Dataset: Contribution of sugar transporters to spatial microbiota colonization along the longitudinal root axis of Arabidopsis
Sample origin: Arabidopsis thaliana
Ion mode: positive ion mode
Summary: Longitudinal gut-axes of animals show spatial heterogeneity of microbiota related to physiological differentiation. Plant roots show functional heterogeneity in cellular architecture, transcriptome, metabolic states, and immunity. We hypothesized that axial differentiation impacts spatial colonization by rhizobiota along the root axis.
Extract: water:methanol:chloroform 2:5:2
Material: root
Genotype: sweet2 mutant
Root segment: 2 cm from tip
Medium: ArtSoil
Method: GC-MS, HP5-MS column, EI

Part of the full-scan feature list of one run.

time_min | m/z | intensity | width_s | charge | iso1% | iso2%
5.10 | 163.0 | 4.7e5 | 1 | - | - | -
5.10 | 178.1 | 8.3e4 | 1 | 1 | 19 | 14
5.11 | 176.1 | 8.6e4 | 1 | 1 | 17 | -
5.11 | 146.1 | 6.1e4 | 1 | - | - | -
5.12 | 151.0 | 1.7e5 | 1 | 1 | 15 | 8
5.12 | 258.0 | 4.1e4 | 1 | 1 | 18 | 8
5.12 | 204.1 | 3.6e4 | 1 | 1 | 19 | 9
5.13 | 100.0 | 4.1e4 | 1 | - | - | -
5.13 | 63.0 | 1.9e4 | 2 | - | - | -
5.13 | 171.1 | 2.6e6 | 1 | 1 | 18 | 8
5.13 | 186.1 | 1.7e5 | 1 | 1 | 18 | 8
5.13 | 78.1 | 1.6e5 | 1 | - | - | -
5.13 | 64.0 | 6.6e4 | 1 | - | - | -
5.13 | 155.0 | 6.6e4 | 1 | 1 | 18 | -
5.13 | 99.0 | 3.3e4 | 1 | - | - | -
5.13 | 157.0 | 3.2e4 | 1 | 1 | 17 | 9
5.13 | 141.0 | 3.1e4 | 1 | 1 | 18 | -
5.13 | 71.1 | 2.8e4 | 2 | - | - | -
5.13 | 111.0 | 1.7e4 | 1 | - | - | -
5.31 | 184.0 | 2.1e5 | 1 | 1 | 11 | 4
5.31 | 134.0 | 1.7e5 | 2 | 1 | 11 | 5
5.31 | 214.0 | 1.0e5 | 1 | 1 | 13 | 5
5.31 | 229.1 | 4.0e4 | 1 | 1 | 14 | 5
5.31 | 103.0 | 3.6e4 | 1 | - | - | -
5.31 | 143.0 | 2.6e4 | 1 | 1 | 10 | 6
5.31 | 140.0 | 2.0e4 | 1 | 1 | 8 | -
5.34 | 73.1 | 4.1e5 | 2 | 1 | 10 | 24
5.34 | 200.0 | 3.9e5 | 1 | 1 | 13 | 4
5.34 | 108.0 | 5.0e4 | 1 | 1 | 10 | -
5.34 | 89.0 | 4.8e4 | 1 | 1 | 14 | -
5.34 | 199.1 | 3.6e4 | 1 | - | - | -
5.34 | 88.1 | 3.3e4 | 1 | - | - | -
5.34 | 80.0 | 2.9e4 | 1 | - | - | -
5.34 | 81.0 | 2.0e4 | 1 | 1 | 5 | 13
5.34 | 157.0 | 1.7e4 | 1 | 1 | 6 | -
5.34 | 119.1 | 1.6e4 | 1 | - | - | -
5.37 | 191.1 | 5.8e4 | 1 | 1 | 19 | 10
5.37 | 103.0 | 3.7e4 | 1 | - | - | -
5.37 | 133.0 | 1.5e4 | 3 | - | - | -
5.39 | 281.0 | 9.5e4 | 1 | 1 | 29 | 19
5.40 | 221.1 | 9.9e4 | 1 | 1 | 24 | 14
5.40 | 263.1 | 2.5e4 | 1 | 1 | 27 | -
5.43 | 126.0 | 3.0e4 | 1 | - | - | -
5.43 | 216.0 | 2.8e4 | 1 | 1 | 11 | 4
5.45 | 132.1 | 3.8e4 | 1 | - | - | -
5.50 | 71.1 | 3.1e4 | 1 | - | - | -
5.50 | 85.1 | 2.4e4 | 1 | - | - | -
5.55 | 113.0 | 3.4e4 | 1 | 1 | 11 | -
5.62 | 281.0 | 3.0e4 | 1 | 1 | 27 | 16
5.65 | 85.1 | 1.7e4 | 2 | - | - | -
5.74 | 71.1 | 3.7e4 | 1 | - | - | -
5.74 | 70.1 | 1.5e4 | 1 | - | - | -
5.81 | 102.1 | 1.8e4 | 3 | - | - | -
5.86 | 131.1 | 6.5e4 | 2 | 1 | 14 | -
5.93 | 152.0 | 2.0e5 | 1 | 1 | 13 | 5
5.93 | 166.1 | 2.9e4 | 1 | - | - | -
5.93 | 167.0 | 2.5e4 | 1 | 1 | 20 | 5
5.96 | 207.0 | 1.7e5 | 1 | 1 | 20 | 12
5.96 | 295.1 | 5.1e4 | 1 | 1 | 30 | 18
6.13 | 71.1 | 5.1e4 | 2 | - | - | -
6.13 | 85.1 | 4.0e4 | 2 | 1 | 13 | -
6.16 | 207.0 | 3.2e5 | 1 | 1 | 20 | 13
6.16 | 73.1 | 1.8e5 | 2 | 1 | 10 | -
6.16 | 295.1 | 9.1e4 | 1 | 1 | 32 | 20
6.16 | 191.0 | 1.7e4 | 1 | 1 | 23 | -
6.16 | 199.0 | 5.8e4 | 1 | 1 | 12 | 4
6.16 | 184.0 | 4.6e4 | 2 | 1 | 11 | 4
6.16 | 110.0 | 1.7e4 | 2 | - | - | -
6.19 | 71.1 | 2.0e4 | 2 | - | - | -
6.19 | 85.1 | 1.5e4 | 2 | - | - | -
6.20 | 66.0 | 3.1e4 | 2 | - | - | -
6.20 | 88.1 | 1.8e4 | 1 | - | - | -
6.20 | 147.1 | 4.9e5 | 2 | 1 | 16 | 9
6.20 | 117.1 | 3.1e5 | 1 | 1 | 11 | 5
6.20 | 73.1 | 2.7e5 | 1 | 1 | 9 | -
6.20 | 191.1 | 8.5e4 | 1 | 1 | 24 | 9
6.20 | 190.1 | 8.5e4 | 1 | - | - | -
6.20 | 219.1 | 3.4e4 | 1 | 1 | 19 | 12
6.20 | 133.0 | 2.8e4 | 1 | - | - | -
6.30 | 173.1 | 2.8e4 | 1 | 1 | 13 | 7
6.35 | 177.1 | 1.9e4 | 1 | 1 | 17 | 12
6.36 | 205.1 | 1.7e4 | 1 | 1 | 19 | -
6.56 | 154.0 | 7.8e4 | 1 | 1 | 13 | 5
6.61 | 201.1 | 5.7e4 | 1 | 1 | 18 | 6
6.61 | 83.1 | 1.9e4 | 1 | - | - | -
6.62 | 71.1 | 3.1e4 | 1 | - | - | -
6.62 | 85.1 | 1.9e4 | 2 | - | - | -
6.67 | 187.1 | 5.2e4 | 1 | 1 | 17 | 5
6.67 | 103.0 | 3.7e4 | 2 | 1 | 12 | 16
6.68 | 116.1 | 3.1e5 | 1 | 1 | 12 | 4
6.68 | 73.1 | 1.2e5 | 2 | 1 | 10 | -
6.68 | 190.1 | 1.5e4 | 1 | - | - | -
6.86 | 102.1 | 7.6e4 | 1 | 1 | 15 | 5
6.87 | 169.1 | 5.0e4 | 1 | 1 | 13 | -
6.87 | 154.1 | 4.4e4 | 1 | - | - | -
6.87 | 97.1 | 4.3e4 | 1 | 1 | 11 | 5
6.87 | 83.1 | 4.2e4 | 1 | 1 | 11 | -
6.87 | 87.1 | 2.2e4 | 2 | - | - | -
6.87 | 139.1 | 1.8e4 | 1 | - | - | -
6.87 | 82.1 | 1.7e4 | 1 | - | - | -
